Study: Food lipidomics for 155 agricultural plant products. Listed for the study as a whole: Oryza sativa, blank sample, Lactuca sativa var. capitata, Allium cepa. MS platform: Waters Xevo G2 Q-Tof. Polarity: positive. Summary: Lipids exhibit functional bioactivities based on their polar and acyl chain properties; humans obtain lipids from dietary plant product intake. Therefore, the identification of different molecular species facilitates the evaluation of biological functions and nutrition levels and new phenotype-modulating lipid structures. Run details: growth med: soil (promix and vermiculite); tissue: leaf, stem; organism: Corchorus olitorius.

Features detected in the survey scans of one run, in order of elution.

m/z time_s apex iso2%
139.1220 498 5.3e2 -
894.5372 498 5.0e2 -
882.6669 498 4.3e2 -
903.7307 500 1.3e3 -
912.7903 500 1.1e3 -
939.6347 500 8.3e2 -
1029.8798 500 3.8e2 -
835.7709 501 1.1e3 -
878.8130 501 9.1e2 -
151.1242 501 6.3e2 -
879.6405 501 3.7e2 -
710.4577 501 3.7e2 -
714.5080 501 1.2e3 -
968.8246 501 8.9e2 -
863.7921 501 5.1e2 -
427.3762 501 3.5e2 -
797.7362 502 1.1e3 -
902.7686 502 5.7e2 -
689.5041 502 4.6e2 -
717.5314 502 3.4e2 -
718.5418 502 3.7e2 -
279.1535 502 3.4e2 -
183.1517 503 6.0e2 -
1007.8506 503 5.3e2 -
887.7988 503 4.2e2 -
1014.8670 504 1.1e3 -
927.8295 504 1.0e3 -
952.8087 504 4.3e2 -
766.6255 504 4.0e2 -
878.7970 504 3.6e2 -
860.7667 505 9.1e2 -
965.8351 505 7.7e2 -
128.1094 505 6.0e2 -
170.1300 505 1.2e3 -
966.8408 505 8.2e2 -
183.1482 505 7.8e2 -
689.4949 505 5.5e2 -
953.8391 505 4.1e2 -
758.5716 505 9.6e2 -
279.1582 505 5.3e2 -
155.1185 505 4.8e2 -
139.1251 505 4.8e2 -
837.7553 505 4.7e2 -
207.1568 505 3.6e2 -
865.8033 505 3.6e2 -
965.8192 506 7.8e2 -
1083.7332 506 4.7e2 -
895.5444 506 4.5e2 -
749.6230 506 1.3e3 -
942.8428 506 6.5e2 -
338.3395 506 6.5e2 -
190.9584 506 6.2e2 -
1022.8916 506 5.1e2 -
782.5581 506 5.0e2 -
1086.7486 506 3.5e2 -
893.5412 506 1.1e3 -
939.7934 506 8.5e2 -
129.1016 506 6.5e2 -
1111.9365 506 3.6e2 -
693.4468 506 3.5e2 -
873.5802 506 9.2e2 -
1037.8576 506 4.8e2 -
156.1370 506 3.5e2 -
712.4902 507 8.8e2 -
1085.7366 507 7.1e2 -
888.7884 507 5.6e2 -
783.5724 507 5.4e2 -
301.2193 507 4.6e2 -
1008.8742 507 4.1e2 -
207.1617 507 3.6e2 -
1202.3256 507 5.6e2 76
183.1515 507 5.6e2 -
1064.9165 507 5.2e2 -
139.1217 507 5.0e2 -
756.5440 507 4.6e2 -
688.4900 507 1.2e3 -
810.7621 507 1.2e3 -
128.1067 507 9.3e2 -
972.8580 507 5.5e2 -
979.8470 507 5.5e2 -
1022.8508 507 4.2e2 -
576.5055 507 3.5e2 -
824.7410 508 8.5e2 -
750.6263 508 6.9e2 -
1110.9452 508 5.8e2 -
1023.8924 508 5.8e2 -
837.7688 508 4.2e2 -
886.7822 508 1.2e3 -
188.9588 508 9.0e2 -
692.5223 508 4.6e2 -
155.1222 508 4.1e2 -
976.8207 509 7.2e2 -
893.8157 509 3.9e2 -
758.5626 509 8.4e2 -
199.1720 509 5.5e2 -
718.5336 509 4.5e2 -
862.7768 510 1.3e3 -
714.5038 510 1.2e3 -
854.7468 510 7.6e2 -
171.1513 510 5.2e2 -
